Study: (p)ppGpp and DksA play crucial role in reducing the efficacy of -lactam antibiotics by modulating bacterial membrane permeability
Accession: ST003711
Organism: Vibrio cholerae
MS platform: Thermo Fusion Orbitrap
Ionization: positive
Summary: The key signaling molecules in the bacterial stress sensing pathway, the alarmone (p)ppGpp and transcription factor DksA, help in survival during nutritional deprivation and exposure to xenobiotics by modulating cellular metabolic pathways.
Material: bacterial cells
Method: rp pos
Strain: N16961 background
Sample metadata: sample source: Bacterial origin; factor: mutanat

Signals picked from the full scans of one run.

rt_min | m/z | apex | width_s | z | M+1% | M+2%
10.00 | 774.528 | 7.4e3 | 21 | - | - | -
10.03 | 398.231 | 2.8e4 | 9 | - | - | -
10.03 | 381.261 | 2.8e4 | 7 | - | - | -
10.03 | 340.358 | 2.3e4 | 25 | - | - | -
10.03 | 816.447 | 2.3e4 | 51 | 1 | 30 | -
10.03 | 573.907 | 2.0e4 | 11 | 2 | 45 | -
10.06 | 508.340 | 3.9e4 | 9 | - | - | -
10.06 | 300.290 | 2.9e4 | 25 | - | - | -
10.06 | 727.508 | 2.8e4 | 32 | 2 | 117 | -
10.06 | 720.490 | 2.7e4 | 57 | - | - | -
10.06 | 800.475 | 2.7e4 | 28 | - | - | -
10.06 | 749.532 | 2.5e4 | 48 | - | - | -
10.06 | 213.185 | 2.4e4 | 16 | - | - | -
10.06 | 737.985 | 2.1e4 | 67 | - | - | -
10.06 | 711.457 | 1.9e4 | 12 | - | - | -
10.06 | 721.645 | 1.7e4 | 23 | - | - | -
10.06 | 710.473 | 1.5e4 | 60 | - | - | -
10.06 | 784.497 | 1.5e4 | 48 | - | - | -
10.06 | 921.507 | 1.5e4 | 7 | 3 | 105 | -
10.06 | 728.483 | 1.3e4 | 32 | - | - | -
10.06 | 612.593 | 1.3e4 | 35 | - | - | -
10.06 | 750.993 | 1.2e4 | 39 | 2 | 94 | -
10.06 | 732.517 | 9.6e3 | 32 | - | - | -
10.06 | 722.658 | 9.1e3 | 11 | - | - | -
10.06 | 251.201 | 8.8e3 | 21 | - | - | -
10.09 | 386.226 | 4.5e4 | 41 | - | - | -
10.09 | 219.174 | 4.1e4 | 9 | - | - | -
10.09 | 510.415 | 3.0e4 | 14 | - | - | -
10.09 | 568.566 | 2.0e4 | 67 | - | - | -
10.09 | 233.154 | 1.7e4 | 18 | - | - | -
10.09 | 463.473 | 9.6e3 | 14 | - | - | -
10.12 | 332.280 | 4.7e4 | 7 | - | - | -
10.12 | 269.211 | 4.1e4 | 9 | - | - | -
10.12 | 163.112 | 3.5e4 | 19 | - | - | -
10.12 | 743.984 | 2.9e4 | 39 | - | - | -
10.12 | 237.185 | 2.6e4 | 5 | - | - | -
10.12 | 298.347 | 2.1e4 | 12 | - | - | -
10.12 | 708.509 | 1.7e4 | 21 | - | - | -
10.12 | 453.281 | 1.1e4 | 16 | - | - | -
10.12 | 522.649 | 1.0e4 | 9 | - | - | -
10.12 | 144.138 | 7.4e3 | 18 | - | - | -
10.15 | 299.306 | 4.4e4 | 7 | - | - | -
10.15 | 716.285 | 4.4e4 | 12 | - | - | -
10.15 | 256.300 | 4.2e4 | 9 | - | - | -
10.15 | 716.755 | 3.8e4 | 11 | - | - | -
10.15 | 242.248 | 2.8e4 | 7 | - | - | -
10.15 | 222.183 | 2.5e4 | 5 | - | - | -
10.15 | 225.185 | 1.8e4 | 27 | - | - | -
10.18 | 402.358 | 4.1e4 | 5 | - | - | -
10.18 | 412.379 | 3.4e4 | 14 | - | - | -
10.18 | 624.629 | 2.7e4 | 71 | - | - | -
10.18 | 191.143 | 2.6e4 | 12 | - | - | -
10.18 | 551.894 | 1.5e4 | 14 | - | - | -
10.18 | 532.358 | 1.2e4 | 12 | - | - | -
10.21 | 529.881 | 1.9e4 | 12 | - | - | -
10.21 | 372.347 | 1.5e4 | 9 | - | - | -
10.21 | 527.403 | 1.2e4 | 7 | - | - | -
10.21 | 313.199 | 7.9e3 | 14 | - | - | -
10.21 | 303.196 | 7.7e3 | 16 | - | - | -
10.23 | 324.217 | 3.7e4 | 7 | - | - | -
10.23 | 163.039 | 3.4e4 | 7 | - | - | -
10.23 | 181.050 | 2.6e4 | 7 | - | - | -
10.23 | 507.868 | 2.1e4 | 12 | 2 | 61 | -
10.23 | 217.159 | 1.9e4 | 9 | - | - | -
10.23 | 575.392 | 1.7e4 | 7 | - | - | -
10.23 | 505.390 | 1.1e4 | 7 | - | - | -
10.23 | 299.258 | 9.8e3 | 19 | - | - | -
10.26 | 736.514 | 4.2e4 | 43 | 1 | 49 | -
10.26 | 625.632 | 1.4e4 | 59 | - | - | -
10.26 | 539.261 | 1.3e4 | 9 | - | - | -
10.26 | 569.570 | 1.0e4 | 39 | - | - | -
10.29 | 134.081 | 4.4e4 | 121 | - | - | -
10.29 | 195.174 | 2.4e4 | 9 | - | - | -
10.29 | 315.194 | 2.4e4 | 12 | - | - | -
10.29 | 411.094 | 2.2e4 | 7 | - | - | -
10.29 | 389.112 | 2.0e4 | 5 | - | - | -
10.29 | 347.219 | 1.8e4 | 7 | - | - | -
10.29 | 485.854 | 1.8e4 | 11 | 2 | 65 | -
10.29 | 908.587 | 1.1e4 | 18 | - | - | -
10.32 | 427.378 | 3.7e4 | 20 | - | - | -
10.32 | 679.511 | 3.5e4 | 37 | - | - | -
10.32 | 449.360 | 2.4e4 | 20 | - | - | -
10.32 | 499.269 | 1.3e4 | 9 | - | - | -
10.32 | 206.102 | 1.1e4 | 108 | - | - | -
10.32 | 403.128 | 1.0e4 | 43 | - | - | -
10.32 | 257.136 | 9.1e3 | 21 | - | - | -
10.32 | 589.519 | 8.9e3 | 48 | - | - | -
10.32 | 241.141 | 7.8e3 | 11 | - | - | -
10.35 | 228.196 | 4.4e4 | 9 | - | - | -
10.35 | 606.280 | 3.9e4 | 9 | - | - | -
10.35 | 417.139 | 2.3e4 | 11 | - | - | -
10.35 | 421.272 | 2.0e4 | 9 | - | - | -
10.35 | 295.226 | 1.5e4 | 20 | - | - | -
10.35 | 513.319 | 1.5e4 | 11 | - | - | -
10.35 | 715.001 | 1.4e4 | 30 | - | - | -
10.35 | 97.101 | 7.5e3 | 20 | - | - | -
10.35 | 783.515 | 7.3e3 | 18 | - | - | -
10.38 | 285.242 | 4.5e4 | 18 | - | - | -
10.38 | 401.287 | 2.4e4 | 9 | - | - | -
10.38 | 484.384 | 2.2e4 | 11 | - | - | -
10.38 | 401.167 | 2.1e4 | 9 | - | - | -
10.38 | 466.535 | 2.1e4 | 28 | - | - | -
10.38 | 445.314 | 1.6e4 | 14 | - | - | -
10.38 | 489.340 | 1.6e4 | 12 | - | - | -
10.38 | 440.358 | 1.5e4 | 12 | - | - | -
10.38 | 357.261 | 1.5e4 | 14 | - | - | -
10.38 | 463.841 | 1.0e4 | 9 | - | - | -
10.38 | 742.526 | 9.8e3 | 36 | - | - | -
10.38 | 144.066 | 8.5e3 | 44 | - | - | -
10.38 | 738.989 | 8.3e3 | 14 | - | - | -
10.38 | 140.952 | 7.4e3 | 21 | - | - | -
10.41 | 572.437 | 1.9e4 | 14 | - | - | -
10.41 | 528.411 | 1.7e4 | 12 | - | - | -
10.41 | 577.392 | 1.4e4 | 12 | - | - | -
10.41 | 652.455 | 1.3e4 | 9 | - | - | -
10.41 | 533.366 | 1.3e4 | 12 | - | - | -
10.41 | 616.463 | 1.2e4 | 11 | - | - | -
10.41 | 621.419 | 1.2e4 | 7 | - | - | -
10.41 | 273.242 | 8.9e3 | 39 | - | - | -
10.41 | 285.191 | 8.3e3 | 25 | - | - | -
10.44 | 221.190 | 4.0e4 | 9 | - | - | -
10.44 | 475.297 | 2.5e4 | 14 | - | - | -
10.44 | 395.240 | 2.1e4 | 21 | - | - | -
10.44 | 785.463 | 1.9e4 | 55 | - | - | -
10.44 | 390.285 | 1.5e4 | 12 | - | - | -
10.44 | 722.488 | 1.5e4 | 28 | - | - | -
10.44 | 579.536 | 1.3e4 | 57 | - | - | -
10.44 | 277.217 | 1.3e4 | 25 | - | - | -
10.44 | 612.557 | 1.2e4 | 46 | - | - | -
10.44 | 386.733 | 9.9e3 | 21 | - | - | -
10.44 | 421.329 | 6.3e3 | 18 | - | - | -
10.47 | 150.113 | 3.4e4 | 113 | - | - | -
10.47 | 312.362 | 3.0e4 | 9 | - | - | -
10.47 | 554.551 | 2.7e4 | 27 | 1 | 56 | -
10.47 | 393.298 | 1.7e4 | 34 | - | - | -
10.47 | 279.232 | 1.4e4 | 44 | - | - | -
10.47 | 370.758 | 1.3e4 | 46 | - | - | -
10.47 | 414.431 | 1.3e4 | 12 | - | - | -
10.47 | 730.976 | 1.2e4 | 12 | - | - | -
10.47 | 565.567 | 1.1e4 | 48 | - | - | -
10.47 | 428.382 | 9.8e3 | 14 | - | - | -
10.47 | 734.532 | 8.9e3 | 20 | - | - | -
10.47 | 223.206 | 8.0e3 | 25 | - | - | -
10.50 | 284.331 | 4.7e4 | 7 | - | - | -
10.50 | 328.321 | 4.6e4 | 9 | - | - | -
10.50 | 395.277 | 4.2e4 | 16 | - | - | -
10.50 | 378.747 | 3.0e4 | 39 | 2 | 49 | -
10.50 | 282.279 | 1.5e4 | 25 | - | - | -
10.50 | 357.300 | 1.2e4 | 7 | - | - | -
10.53 | 281.248 | 4.7e4 | 9 | - | - | -
10.53 | 457.436 | 4.2e4 | 9 | - | - | -
10.53 | 789.669 | 3.9e4 | 7 | - | - | -
10.53 | 429.405 | 3.9e4 | 11 | 1 | 26 | -
10.53 | 767.687 | 2.9e4 | 7 | - | - | -
10.53 | 517.421 | 2.7e4 | 11 | - | - | -
10.53 | 355.284 | 2.3e4 | 11 | - | - | -
10.53 | 337.235 | 1.6e4 | 11 | - | - | -
10.53 | 263.237 | 1.1e4 | 7 | - | - | -
10.56 | 286.310 | 4.5e4 | 7 | - | - | -
10.56 | 447.347 | 3.3e4 | 16 | 1 | 31 | -
10.56 | 287.201 | 2.7e4 | 14 | - | - | -
10.56 | 493.314 | 1.9e4 | 7 | - | - | -
10.56 | 449.287 | 1.8e4 | 9 | - | - | -
10.56 | 390.321 | 1.8e4 | 9 | - | - | -
10.56 | 397.293 | 1.6e4 | 11 | - | - | -
10.56 | 471.416 | 1.4e4 | 7 | - | - | -
10.56 | 723.491 | 7.6e3 | 18 | - | - | -
10.59 | 614.572 | 4.4e4 | 60 | - | - | -
10.59 | 563.265 | 3.6e4 | 9 | - | - | -
10.59 | 341.200 | 3.4e4 | 7 | - | - | -
10.59 | 580.445 | 3.2e4 | 11 | 1 | 32 | -
10.59 | 469.329 | 2.5e4 | 14 | - | - | -
10.59 | 772.519 | 2.3e4 | 87 | - | - | -
10.59 | 413.266 | 2.1e4 | 39 | - | - | -
10.59 | 558.463 | 1.6e4 | 9 | - | - | -
10.59 | 508.545 | 1.4e4 | 89 | - | - | -
10.59 | 617.512 | 1.3e4 | 37 | - | - | -
10.59 | 281.048 | 1.1e4 | 92 | - | - | -
10.59 | 327.253 | 8.8e3 | 16 | - | - | -
10.59 | 437.194 | 7.7e3 | 9 | - | - | -
10.59 | 121.017 | 7.1e3 | 16 | - | - | -
10.62 | 586.541 | 4.6e4 | 48 | 1 | 38 | -
10.62 | 553.390 | 4.3e4 | 12 | 1 | 27 | -
10.62 | 441.298 | 2.9e4 | 41 | - | - | -
10.62 | 369.231 | 2.1e4 | 7 | - | - | -
10.62 | 506.866 | 2.0e4 | 7 | - | - | -
10.62 | 559.518 | 1.9e4 | 14 | - | - | -
10.62 | 316.285 | 1.7e4 | 18 | - | - | -
10.62 | 371.224 | 1.7e4 | 7 | - | - | -
10.62 | 267.033 | 1.2e4 | 105 | - | - | -
10.62 | 184.058 | 9.3e3 | 9 | - | - | -
10.62 | 257.190 | 8.0e3 | 18 | - | - | -
10.65 | 531.408 | 4.7e4 | 18 | 1 | 33 | -
10.65 | 306.277 | 4.1e4 | 7 | - | - | -
10.65 | 245.616 | 2.8e4 | 12 | - | - | -
10.65 | 353.266 | 1.5e4 | 12 | - | - | -
10.65 | 590.366 | 1.4e4 | 12 | - | - | -
10.65 | 259.066 | 1.1e4 | 91 | - | - | -
10.65 | 223.064 | 6.9e3 | 9 | - | - | -
10.65 | 277.265 | 6.5e3 | 14 | - | - | -
